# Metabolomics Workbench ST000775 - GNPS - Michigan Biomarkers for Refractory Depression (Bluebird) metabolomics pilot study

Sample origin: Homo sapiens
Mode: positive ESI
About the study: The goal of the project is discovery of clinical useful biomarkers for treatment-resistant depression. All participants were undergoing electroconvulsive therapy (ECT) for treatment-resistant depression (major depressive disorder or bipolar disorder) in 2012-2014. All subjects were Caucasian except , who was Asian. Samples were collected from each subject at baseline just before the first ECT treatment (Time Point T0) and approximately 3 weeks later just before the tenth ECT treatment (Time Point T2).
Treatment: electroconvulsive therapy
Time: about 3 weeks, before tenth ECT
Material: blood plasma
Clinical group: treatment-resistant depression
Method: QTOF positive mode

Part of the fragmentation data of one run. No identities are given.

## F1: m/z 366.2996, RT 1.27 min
366.3042 (100), 88.0747 (88), 279.0895 (57), 331.2668 (48), 349.2612 (36), 349.2806 (28), 303.2669 (27), 331.2590 (24), 267.1680 (15), 263.0210 (15), 261.9868 (14), 261.1947 (14), 233.1855 (14), 67.0532 (13), 349.2964 (13), 321.2878 (12), 179.1497 (12), 70.0667 (11), 279.1089 (11), 57.0728 (10), 348.2975 (8), 81.0782 (8)

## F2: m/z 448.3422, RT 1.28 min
448.3429 (100), 390.2410 (18), 59.0635 (5), 413.2725 (5), 306.1875 (4), 413.3171 (4), 285.2545 (4), 195.0359 (4), 85.0318 (3), 285.0908 (3), 253.0997 (3), 144.1068 (2), 385.3013 (2), 372.0635 (2), 196.0427 (2), 269.2308 (2), 95.0840 (2), 195.0522 (1), 336.2248 (1), 254.0818 (1), 81.0718 (1), 135.0745 (1)

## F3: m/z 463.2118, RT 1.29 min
376.2543 (100), 446.3465 (90), 463.2142 (70), 224.1774 (54), 59.0623 (43), 223.1715 (40), 428.2112 (37), 410.3099 (36), 293.2248 (31), 428.3207 (28), 59.0526 (12), 454.3376 (10), 121.0996 (5), 117.0983 (5)

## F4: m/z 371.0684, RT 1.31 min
195.0340 (100), 116.9673 (55), 159.0195 (48), 59.0634 (47), 329.0089 (43), 310.9937 (28), 215.0849 (23), 195.0530 (20), 353.0496 (17), 336.2897 (16), 83.0513 (12), 328.9886 (12), 293.0095 (12), 266.9993 (11), 159.0299 (10), 353.0761 (8), 152.9930 (6), 134.9763 (5), 83.0593 (4), 232.9886 (3), 147.1144 (3)

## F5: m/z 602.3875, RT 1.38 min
544.3387 (100), 184.0737 (12), 602.3876 (8), 526.3274 (6), 104.1081 (4)

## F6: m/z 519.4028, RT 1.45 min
460.2516 (100), 501.4024 (40), 314.2752 (30), 146.9832 (28), 519.4022 (22), 459.2656 (21), 465.3843 (16), 184.0688 (13), 399.2044 (9), 502.3288 (8), 195.0376 (8), 501.3738 (8), 415.2858 (7), 313.2759 (7), 86.0969 (6), 483.3842 (5), 217.0093 (5), 403.3392 (5), 399.1834 (5), 496.3357 (4), 483.2404 (4), 502.3650 (3)

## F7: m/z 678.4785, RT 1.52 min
678.4733 (100), 661.4517 (14), 618.1791 (13), 291.2314 (4), 618.3018 (2), 133.0859 (2), 617.1823 (2), 247.2068 (2), 535.3161 (1), 177.1120 (1), 89.0608 (1), 616.2756 (1), 616.2969 (1), 335.2606 (1), 184.0732 (1), 209.1198 (1), 676.2827 (1), 618.3806 (1), 676.3360 (1)

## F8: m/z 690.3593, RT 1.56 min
496.3393 (100), 184.0732 (31), 690.3646 (22), 630.1962 (7), 478.3206 (4), 478.3405 (4), 412.0500 (3), 217.0168 (3), 411.0555 (2)

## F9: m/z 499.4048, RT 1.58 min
184.0743 (100), 186.0784 (89), 185.0750 (74), 481.3354 (41), 187.0782 (28), 327.2874 (23), 195.0354 (18), 481.3548 (16), 104.1068 (13), 59.0626 (11), 315.2794 (10), 111.0998 (9), 373.9637 (9), 126.0026 (7), 446.3755 (7), 418.3857 (7), 464.3918 (6), 127.0074 (4), 124.9961 (4), 482.3991 (4), 372.9745 (4), 421.2905 (4)

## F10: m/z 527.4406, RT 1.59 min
527.4429 (100), 59.0629 (30), 510.4144 (5), 328.2025 (4), 467.1963 (4), 327.1973 (3), 426.1602 (2), 195.0439 (2), 491.3184 (2), 467.1490 (2), 133.0871 (1), 386.2706 (1), 510.3248 (1), 478.3375 (1), 104.1094 (1), 365.2401 (1), 239.0048 (1)

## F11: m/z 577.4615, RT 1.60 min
577.4694 (100), 559.3748 (67), 478.1961 (64), 519.3188 (50), 459.2554 (41), 460.2575 (38), 195.0342 (37), 59.0620 (34), 559.3492 (27), 559.4532 (22), 559.4921 (19), 460.2291 (16), 497.4206 (15), 518.3071 (14), 253.0887 (14), 319.1932 (14), 431.3203 (10), 279.1283 (9), 473.0164 (8), 517.3094 (8), 435.1611 (8), 429.2928 (8)

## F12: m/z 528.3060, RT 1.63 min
528.3001 (100), 387.2854 (18), 387.3073 (8), 510.2944 (7), 510.3078 (7), 419.1812 (7), 387.2747 (6), 279.2294 (5), 278.9458 (5), 267.2892 (5), 511.3964 (5), 485.2463 (5), 179.1101 (3), 59.0623 (2), 60.0631 (1), 101.1128 (1)
